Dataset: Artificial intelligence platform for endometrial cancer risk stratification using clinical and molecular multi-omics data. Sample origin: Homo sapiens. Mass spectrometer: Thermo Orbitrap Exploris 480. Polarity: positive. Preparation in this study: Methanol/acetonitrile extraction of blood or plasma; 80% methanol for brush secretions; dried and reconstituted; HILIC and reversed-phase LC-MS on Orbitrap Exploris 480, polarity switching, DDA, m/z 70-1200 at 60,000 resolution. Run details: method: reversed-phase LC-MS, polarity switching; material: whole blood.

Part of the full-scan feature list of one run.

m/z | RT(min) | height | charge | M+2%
525.288 | 4.14 | 4.7e6 | 1 | -
503.306 | 4.14 | 2.5e6 | 1 | -
104.992 | 4.14 | 1.8e6 | - | -
541.262 | 4.14 | 1.7e6 | 1 | -
285.135 | 4.14 | 8.3e5 | - | -
209.115 | 4.15 | 1.4e6 | - | -
279.171 | 4.15 | 8.4e5 | 1 | -
107.086 | 4.15 | 6.3e5 | - | -
377.145 | 4.17 | 1.9e6 | - | -
399.128 | 4.17 | 5.4e5 | - | -
547.332 | 4.19 | 1.9e6 | 1 | -
585.288 | 4.19 | 1.9e6 | 1 | 12
243.134 | 4.19 | 1.2e6 | - | -
204.061 | 4.19 | 8.8e5 | - | -
569.314 | 4.20 | 4.8e6 | 1 | 6
246.124 | 4.20 | 2.0e6 | 1 | -
378.147 | 4.20 | 5.4e5 | - | -
643.332 | 4.22 | 5.7e6 | 2 | -
375.261 | 4.22 | 2.2e6 | 2 | -
749.515 | 4.22 | 1.4e6 | 1 | -
654.322 | 4.22 | 9.9e5 | 2 | -
347.124 | 4.23 | 8.8e5 | - | -
79.018 | 4.24 | 6.8e6 | - | -
82.537 | 4.24 | 4.0e6 | - | -
70.013 | 4.24 | 3.5e6 | - | -
88.112 | 4.24 | 3.3e6 | - | -
549.788 | 4.24 | 5.6e5 | - | -
613.340 | 4.25 | 4.5e6 | 1 | 7
102.091 | 4.25 | 1.9e6 | - | -
629.314 | 4.25 | 1.8e6 | 1 | -
591.358 | 4.25 | 1.8e6 | 1 | -
296.183 | 4.26 | 5.5e5 | 2 | -
74.060 | 4.27 | 3.0e6 | - | -
104.992 | 4.27 | 1.9e6 | - | -
114.128 | 4.28 | 1.7e6 | 1 | -
160.133 | 4.28 | 1.5e6 | - | -
123.117 | 4.28 | 1.2e6 | - | -
178.086 | 4.28 | 7.2e5 | - | -
107.086 | 4.28 | 6.9e5 | - | -
263.176 | 4.28 | 5.6e5 | - | -
586.285 | 4.29 | 1.3e6 | 2 | -
657.366 | 4.30 | 2.9e6 | 1 | 7
318.196 | 4.30 | 2.1e6 | 2 | -
326.709 | 4.30 | 1.9e6 | 2 | -
673.340 | 4.30 | 1.2e6 | 1 | -
635.384 | 4.30 | 1.0e6 | 1 | -
329.187 | 4.30 | 6.0e5 | - | -
72.491 | 4.30 | 5.1e5 | - | -
88.112 | 4.32 | 3.8e6 | - | -
90.526 | 4.32 | 3.0e6 | - | -
83.038 | 4.32 | 6.8e5 | - | -
282.168 | 4.32 | 4.8e5 | - | -
79.018 | 4.33 | 5.8e6 | - | -
116.107 | 4.33 | 5.0e6 | - | -
102.091 | 4.33 | 2.2e6 | - | -
200.059 | 4.33 | 1.5e6 | - | -
181.028 | 4.33 | 1.2e6 | - | -
176.023 | 4.33 | 1.1e6 | - | -
123.040 | 4.33 | 4.7e5 | - | -
219.084 | 4.34 | 2.1e6 | - | -
177.050 | 4.34 | 5.4e5 | - | -
348.722 | 4.35 | 2.9e6 | 2 | -
340.209 | 4.35 | 1.9e6 | 2 | -
701.392 | 4.35 | 1.9e6 | 1 | -
88.023 | 4.35 | 1.6e6 | - | -
357.236 | 4.35 | 1.3e6 | 2 | -
743.393 | 4.35 | 8.9e5 | 1 | -
717.366 | 4.35 | 7.3e5 | 1 | -
351.200 | 4.35 | 7.1e5 | - | -
679.411 | 4.35 | 7.0e5 | - | -
314.031 | 4.36 | 5.2e5 | - | -
166.086 | 4.36 | 5.0e5 | - | -
238.045 | 4.37 | 1.7e6 | 1 | -
120.081 | 4.37 | 1.6e6 | - | -
148.076 | 4.37 | 5.5e5 | - | -
102.091 | 4.38 | 2.0e6 | - | -
216.063 | 4.38 | 5.8e5 | - | -
284.186 | 4.38 | 5.3e5 | - | -
740.463 | 4.39 | 5.9e6 | 1 | 11
370.735 | 4.39 | 3.7e6 | 2 | -
379.249 | 4.39 | 2.6e6 | 2 | -
403.255 | 4.39 | 1.7e6 | 1 | -
362.222 | 4.39 | 1.5e6 | 2 | -
745.419 | 4.39 | 1.2e6 | 1 | -
761.392 | 4.39 | 5.7e5 | - | -
373.213 | 4.39 | 5.5e5 | - | -
425.237 | 4.39 | 5.4e5 | - | -
381.726 | 4.39 | 5.4e5 | 2 | -
87.044 | 4.40 | 1.3e6 | - | -
111.117 | 4.40 | 7.0e5 | - | -
565.602 | 4.40 | 4.7e5 | 3 | -
88.112 | 4.41 | 3.6e6 | - | -
257.981 | 4.41 | 2.9e6 | 1 | -
134.060 | 4.41 | 2.3e6 | 1 | -
784.489 | 4.43 | 3.6e6 | 1 | 9
392.749 | 4.43 | 2.7e6 | 2 | -
480.213 | 4.43 | 1.2e6 | 1 | -
789.445 | 4.43 | 7.7e5 | 1 | -
403.740 | 4.43 | 7.0e5 | 2 | -
401.262 | 4.44 | 3.3e6 | 2 | -
